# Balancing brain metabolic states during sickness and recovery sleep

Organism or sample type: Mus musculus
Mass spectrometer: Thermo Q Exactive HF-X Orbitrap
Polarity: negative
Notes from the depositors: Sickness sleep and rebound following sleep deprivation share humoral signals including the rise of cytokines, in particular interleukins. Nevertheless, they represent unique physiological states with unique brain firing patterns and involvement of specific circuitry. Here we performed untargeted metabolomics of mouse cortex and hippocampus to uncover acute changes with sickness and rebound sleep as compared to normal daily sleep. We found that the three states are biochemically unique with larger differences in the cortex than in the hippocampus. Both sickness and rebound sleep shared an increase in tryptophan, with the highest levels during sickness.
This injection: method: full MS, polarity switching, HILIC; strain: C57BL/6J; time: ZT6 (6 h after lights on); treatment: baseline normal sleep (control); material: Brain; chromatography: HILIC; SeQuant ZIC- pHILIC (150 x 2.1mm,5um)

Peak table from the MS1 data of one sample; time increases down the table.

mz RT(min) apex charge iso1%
394.884 10.73 1.5e5 - -
298.895 10.73 1.4e5 - -
392.877 10.75 2.6e6 - -
86.974 10.75 2.5e6 - -
372.902 10.75 1.2e6 - -
374.866 10.75 1.2e6 - -
149.009 10.75 2.4e5 - -
124.040 10.75 2.2e5 - -
472.843 10.75 1.6e5 - -
274.882 10.77 4.0e6 - -
726.795 10.77 3.2e6 - -
129.092 10.77 3.0e6 - -
272.924 10.77 9.3e5 - -
151.040 10.77 8.9e5 - -
548.867 10.77 8.6e5 - -
358.906 10.77 7.7e5 - -
550.831 10.77 7.7e5 - -
448.898 10.77 7.2e5 - -
185.155 10.77 4.9e5 - -
275.882 10.77 3.7e5 - -
135.045 10.77 3.3e5 - -
234.936 10.77 1.8e5 - -
105.056 10.80 6.0e5 - -
173.949 10.84 3.5e6 - -
548.854 10.84 2.0e6 - -
407.838 10.84 1.4e6 - -
196.915 10.84 1.3e6 - -
238.977 10.84 4.6e5 - -
372.890 10.86 4.1e6 1 16
87.732 10.86 4.0e6 - -
174.284 10.86 2.5e6 - -
175.633 10.86 2.3e6 - -
138.935 10.86 2.3e6 - -
185.941 10.86 2.0e6 - -
131.723 10.86 9.0e5 - -
80.963 10.86 9.0e5 - -
131.724 10.86 7.5e5 - -
332.910 10.86 6.2e5 - -
408.836 10.86 6.0e5 - -
76.979 10.86 3.9e5 - -
790.832 10.88 2.4e6 - -
205.939 10.88 1.2e6 - -
248.887 10.88 7.4e5 - -
174.947 10.90 3.3e6 - -
156.963 10.90 3.0e6 - -
87.476 10.90 2.9e6 - -
174.970 10.90 2.8e6 - -
174.973 10.90 2.5e6 - -
106.965 10.90 1.9e6 - -
249.885 10.90 1.2e6 - -
156.958 10.90 9.3e5 - -
406.840 10.90 8.6e5 - -
216.934 10.90 7.1e5 - -
250.145 10.90 6.5e5 - -
879.314 10.90 5.4e5 - -
171.139 10.92 1.8e6 - -
550.842 10.92 1.3e6 - -
286.897 10.92 1.0e6 - -
403.832 10.92 8.3e5 - -
156.955 10.92 5.3e5 - -
76.980 10.92 4.9e5 - -
878.814 10.93 4.0e6 - -
156.943 10.93 3.8e6 - -
350.869 10.93 2.2e6 - -
174.929 10.93 9.8e5 - -
174.918 10.93 9.1e5 - -
394.837 10.93 5.5e5 - -
174.965 10.95 2.1e6 - -
201.412 10.95 1.6e6 - -
78.964 10.95 6.5e5 - -
174.934 10.95 5.3e5 - -
157.520 10.95 4.5e5 - -
174.963 10.97 3.9e6 - -
350.976 10.97 1.9e6 - -
86.968 10.97 1.8e6 - -
107.963 10.97 3.6e5 - -
386.858 11.01 5.0e5 - -
158.127 11.03 7.5e5 - -
145.051 11.03 3.0e5 - -
966.796 11.06 2.1e6 - -
88.988 11.06 1.0e6 - -
791.334 11.06 3.5e5 - -
156.950 11.08 2.1e6 - -
89.024 11.08 1.3e6 - -
76.980 11.08 5.0e5 - -
165.019 11.08 4.8e5 - -
116.964 11.08 4.2e5 - -
264.160 11.08 3.5e5 - -
350.881 11.08 3.0e5 - -
263.889 11.08 2.7e5 - -
234.936 11.10 7.2e5 - -
281.934 11.10 3.1e5 - -
138.971 11.10 2.7e5 - -
112.985 11.12 5.6e5 - -
98.025 11.12 3.2e5 - -
103.999 11.12 3.0e5 - -
157.520 11.12 1.8e5 - -
274.920 11.14 1.6e6 - -
157.050 11.14 2.2e5 - -
98.956 11.16 5.6e5 - -
272.933 11.16 3.7e5 - -
86.981 11.18 6.0e5 - -
98.965 11.18 1.9e5 - -
194.927 11.19 3.0e6 - -
273.923 11.19 3.6e5 - -
196.923 11.19 3.1e5 - -
297.929 11.19 1.6e5 - -
448.888 11.21 2.2e6 - -
84.009 11.21 1.8e6 - -
68.232 11.21 4.0e5 - -
246.905 11.21 3.3e5 - -
68.232 11.21 3.1e5 - -
254.913 11.23 3.5e5 - -
80.965 11.23 2.7e5 - -
250.882 11.23 1.7e5 - -
219.175 11.25 3.3e6 - -
128.035 11.25 1.4e6 - -
87.476 11.25 8.1e5 - -
223.028 11.25 2.5e5 - -
163.061 11.25 2.0e5 - -
156.950 11.27 1.0e6 - -
967.298 11.27 3.5e5 - -
284.267 11.27 2.0e5 - -
155.071 11.27 1.5e5 - -
106.965 11.29 7.9e5 - -
74.991 11.29 2.4e5 - -
713.839 11.29 1.8e5 - -
135.081 11.29 1.5e5 - -
84.009 11.31 1.7e6 - -
156.951 11.31 4.6e5 - -
156.982 11.31 2.1e5 - -
351.040 11.31 1.4e5 - -
96.969 11.32 2.4e6 - -
115.004 11.32 2.0e5 - -
171.066 11.34 2.5e5 - -
268.939 11.34 2.1e5 - -
350.909 11.36 8.7e5 - -
143.108 11.38 3.6e6 - -
176.936 11.38 2.0e6 - -
116.964 11.38 2.4e5 - -
149.061 11.38 2.1e5 - -
704.854 11.38 1.8e5 - -
156.942 11.40 1.3e6 - -
528.864 11.40 4.3e5 - -
237.124 11.40 4.2e5 - -
124.040 11.42 3.1e5 - -
147.030 11.44 1.9e5 - -
71.014 11.45 2.1e5 - -
570.801 11.45 2.1e5 - -
200.174 11.45 2.0e5 - -
154.966 11.45 2.0e5 - -
252.944 11.45 2.0e5 - -
169.123 11.45 1.6e5 - -
219.175 11.47 3.4e6 - -
129.092 11.47 2.6e6 - -
352.900 11.47 1.0e6 - -
111.009 11.47 6.8e5 - -
193.087 11.47 2.3e5 - -
177.092 11.47 2.1e5 - -
714.823 11.47 2.0e5 - -
366.983 11.47 1.8e5 - -
238.983 11.47 1.6e5 - -
728.796 11.47 1.5e5 - -
78.959 11.49 7.5e5 - -
174.944 11.49 6.5e5 - -
174.969 11.51 8.6e5 - -
227.129 11.51 1.5e5 - -
117.019 11.53 3.5e5 - -
394.837 11.55 4.9e5 - -
350.938 11.55 2.7e5 - -
256.236 11.55 2.1e5 - -
307.876 11.55 2.0e5 - -
101.061 11.57 3.9e6 - -
87.045 11.57 3.5e6 - -
84.009 11.57 1.6e6 - -
305.875 11.57 7.5e5 - -
217.893 11.57 5.5e5 - -
612.758 11.57 4.1e5 - -
616.760 11.57 1.9e5 - -
131.071 11.57 1.8e5 - -
331.926 11.57 1.7e5 - -
115.075 11.57 1.6e5 - -
306.876 11.59 2.6e5 - -
350.910 11.60 6.9e5 - -
75.009 11.60 3.0e5 - -
879.315 11.60 2.8e5 - -
490.863 11.60 2.7e5 - -
126.943 11.60 1.8e5 - -
296.889 11.60 1.8e5 - -
314.899 11.62 4.0e6 1 3
84.009 11.62 1.8e6 - -
317.860 11.62 2.0e5 - -
802.805 11.64 3.7e5 - -
156.950 11.66 7.8e5 - -
174.970 11.66 6.4e5 - -
174.940 11.68 1.2e6 - -
156.962 11.68 7.1e5 - -
254.923 11.68 5.2e5 - -
174.999 11.68 4.6e5 - -
890.788 11.68 4.3e5 - -
351.311 11.68 3.2e5 - -
174.936 11.70 1.4e6 - -
135.945 11.70 5.5e5 - -
281.248 11.70 2.5e5 - -
137.940 11.70 2.1e5 - -
526.908 11.70 1.7e5 - -
221.150 11.70 1.4e5 - -
626.840 11.72 3.0e5 - -
143.108 11.73 3.5e6 - -
174.938 11.73 2.3e6 - -
73.029 11.73 2.2e6 - -
538.858 11.73 1.9e5 - -
350.869 11.75 3.6e5 - -
177.092 11.75 2.0e5 - -
454.836 11.75 1.9e5 - -
107.934 11.75 1.3e5 - -
87.045 11.77 3.2e6 - -
174.965 11.77 4.7e5 - -
165.951 11.77 2.3e5 - -
278.872 11.77 2.2e5 - -
161.045 11.77 2.1e5 - -
76.979 11.77 1.4e5 - -
183.139 11.77 1.3e5 - -
174.975 11.79 2.3e6 - -
432.866 11.79 1.4e6 - -
93.001 11.79 1.0e6 - -
174.964 11.79 7.7e5 - -
296.882 11.79 5.2e5 - -
608.831 11.79 3.2e5 - -
138.932 11.79 1.8e5 - -
350.940 11.79 1.3e5 - -
147.937 11.81 2.4e5 - -
174.937 11.83 2.0e6 - -
129.019 11.83 2.4e5 - -
105.019 11.83 2.0e5 - -
156.942 11.85 7.7e5 - -
94.038 11.85 3.5e5 - -
258.906 11.85 1.6e5 - -
143.108 11.87 3.5e6 - -
129.092 11.87 2.8e6 - -
96.970 11.87 1.9e6 - -
256.871 11.87 3.0e5 - -
174.938 11.88 2.0e6 - -
156.957 11.88 1.8e5 - -
88.004 11.88 1.7e5 - -
350.868 11.90 3.4e5 - -
174.968 11.90 2.8e5 - -
241.217 11.90 1.8e5 - -
162.893 11.90 1.6e5 - -
87.045 11.92 3.4e6 - -
332.910 11.92 1.6e6 - -
166.994 11.92 1.4e6 - -
116.928 11.92 2.7e5 - -
174.972 11.92 2.4e5 - -
174.835 11.92 1.4e5 - -
194.410 11.94 2.6e5 - -
84.009 11.96 1.7e6 - -
174.962 11.96 1.1e6 - -
354.879 11.96 3.2e5 - -
212.075 11.96 1.5e5 - -
174.975 11.98 2.1e6 - -
174.939 11.98 1.2e6 - -
152.035 11.98 6.8e5 - -
350.974 11.98 3.8e5 - -
112.051 11.98 3.2e5 - -
177.926 11.98 2.9e5 - -
155.071 11.98 1.6e5 - -
174.961 12.00 2.2e6 - -
334.889 12.00 6.6e5 - -
510.853 12.00 1.4e5 - -
219.175 12.01 3.3e6 - -
175.632 12.01 2.9e5 - -
174.952 12.03 2.5e6 - -
350.908 12.03 6.2e5 - -
174.944 12.03 5.5e5 - -
791.833 12.03 1.8e5 - -
415.822 12.03 1.6e5 - -
185.118 12.03 1.6e5 - -
174.937 12.05 1.7e6 - -
156.951 12.05 2.3e5 - -
508.874 12.05 2.0e5 - -
138.020 12.07 4.0e6 - -
84.009 12.07 1.9e6 - -
218.224 12.07 1.3e5 - -
174.938 12.11 1.9e6 - -
96.960 12.11 6.5e5 - -
156.930 12.11 6.1e5 - -
350.867 12.11 3.6e5 - -
256.907 12.11 2.7e5 - -
74.991 12.11 2.7e5 - -
336.845 12.11 2.0e5 - -
111.020 12.11 1.5e5 - -
87.045 12.13 3.4e6 - -
143.108 12.13 3.3e6 - -
174.971 12.15 3.3e5 - -
137.036 12.15 1.4e5 - -
174.952 12.16 2.3e6 - -
236.912 12.16 1.2e6 - -
156.931 12.16 5.0e5 - -
174.943 12.16 3.8e5 - -
430.887 12.16 1.3e5 - -
156.957 12.18 1.6e5 - -
327.341 12.18 1.4e5 - -
356.858 12.18 1.3e5 - -
143.108 12.20 3.5e6 - -
171.139 12.20 1.9e6 - -
96.970 12.20 1.8e6 - -
327.840 12.24 4.5e5 - -
174.041 12.24 1.8e5 - -
350.908 12.26 5.6e5 - -
166.051 12.26 3.4e5 - -
196.895 12.26 1.8e5 - -
174.975 12.28 1.7e6 - -
350.974 12.28 3.3e5 - -
170.936 12.28 1.8e5 - -
143.108 12.29 3.7e6 - -
219.175 12.29 3.1e6 - -
275.882 12.29 5.6e5 - -
244.908 12.29 3.1e5 - -
196.389 12.31 2.3e5 - -
415.821 12.31 1.9e5 - -
266.897 12.31 1.5e5 - -
336.869 12.33 2.7e6 - -
96.969 12.33 1.8e6 - -
178.915 12.33 8.4e5 - -
512.832 12.33 8.0e5 - -
174.915 12.33 3.0e5 - -
178.884 12.33 1.4e5 - -
101.061 12.35 4.0e6 - -
80.965 12.35 2.2e5 - -
112.040 12.35 1.5e5 - -
93.034 12.37 4.0e6 - -
84.009 12.37 1.8e6 1 5
358.838 12.37 4.1e5 - -
403.832 12.39 3.7e5 - -
201.412 12.39 3.0e5 - -
156.940 12.39 2.4e5 - -
171.066 12.39 2.3e5 - -
129.092 12.41 2.6e6 - -
350.910 12.41 5.8e5 - -
626.840 12.41 2.8e5 - -
180.067 12.41 1.8e5 - -
156.930 12.43 4.8e5 - -
166.994 12.44 1.1e6 - -
174.998 12.44 3.1e5 - -
174.944 12.46 3.8e5 - -
174.952 12.48 2.1e6 - -
174.963 12.48 6.3e5 - -
350.939 12.48 1.5e5 - -
174.974 12.50 9.7e5 - -
219.175 12.52 3.0e6 - -
526.908 12.52 1.4e5 - -
157.062 12.54 1.8e5 - -
73.029 12.56 2.2e6 - -
350.866 12.56 3.2e5 - -
265.148 12.56 2.0e5 - -
129.092 12.58 2.6e6 - -
156.956 12.58 1.3e5 - -
73.029 12.63 2.0e6 - -
93.019 12.65 2.7e5 - -
89.024 12.67 1.1e6 - -
219.175 12.69 2.9e6 - -
80.965 12.69 2.1e5 - -
350.977 12.69 1.6e5 - -
141.056 12.69 1.3e5 - -
87.045 12.71 3.5e6 - -
112.985 12.71 6.9e5 - -
143.108 12.72 3.4e6 - -
84.009 12.72 1.9e6 - -
727.797 12.72 2.6e5 1 63
234.936 12.74 6.6e5 - -
218.898 12.74 3.7e5 - -
170.997 12.74 2.9e5 - -
538.857 12.76 1.5e5 - -
119.035 12.76 1.4e5 - -
156.942 12.78 5.7e5 - -
416.835 12.78 3.4e5 - -
105.936 12.78 2.3e5 - -
342.316 12.78 1.9e5 - -
96.969 12.80 1.6e6 - -
89.024 12.80 1.1e6 1 5
237.908 12.80 7.5e5 - -
357.910 12.80 2.4e5 - -
138.019 12.82 3.9e6 - -
73.029 12.82 2.2e6 - -
87.732 12.82 4.8e5 - -
801.822 12.82 3.6e5 - -
358.906 12.84 8.2e5 - -
900.791 12.86 1.4e5 - -
174.999 12.87 2.7e5 - -
637.831 12.87 1.5e5 - -
174.975 12.89 1.2e6 - -
138.020 12.91 3.9e6 - -
84.009 12.91 2.1e6 - -
129.056 12.91 6.1e5 - -
879.816 12.91 2.7e5 - -
143.108 12.93 3.3e6 - -
219.175 12.93 2.9e6 - -
112.937 12.93 9.6e5 - -
174.964 12.93 3.7e5 - -
